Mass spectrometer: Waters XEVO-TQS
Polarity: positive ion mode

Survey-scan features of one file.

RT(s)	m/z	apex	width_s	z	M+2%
674	584.085	9.6e6	89	-	-
677	474.114	1.0e7	237	-	-
677	628.123	9.7e6	38	-	-
677	402.676	8.0e6	57	-	-
680	570.323	9.6e6	101	-	-
680	583.893	7.9e6	44	-	-
683	606.104	8.7e6	35	-	-
687	539.790	8.6e6	32	-	-
690	474.498	1.1e7	199	-	-
690	517.834	1.0e7	35	-	-
690	528.140	9.5e6	66	-	-
690	487.941	9.0e6	44	-	-
690	542.414	8.4e6	25	-	-
690	496.134	8.0e6	35	-	-
690	430.137	7.7e6	28	-	-
693	496.262	1.1e7	89	-	-
693	534.669	7.7e6	28	-	-
696	325.921	1.0e7	47	-	-
696	518.474	8.2e6	25	-	-
699	496.198	1.1e7	79	-	-
702	606.424	9.9e6	60	-	-
702	305.692	9.9e6	89	-	-
705	474.050	1.1e7	101	-	-
705	528.076	9.4e6	117	-	-
705	562.642	8.7e6	38	-	-
709	606.360	1.1e7	266	-	-
709	460.543	9.5e6	123	-	-
709	430.201	8.4e6	47	-	-
712	430.265	8.7e6	22	-	-
715	561.937	8.1e6	22	-	-
721	496.390	1.2e7	28	-	-
721	606.232	1.1e7	57	-	-
721	496.582	9.2e6	35	-	-
721	570.195	8.7e6	44	-	-
721	555.216	7.7e6	22	-	-
724	628.507	8.7e6	41	-	-
724	326.626	8.5e6	41	-	-
728	540.686	8.4e6	28	-	-
731	528.332	8.9e6	92	-	-
731	539.918	8.8e6	35	-	-
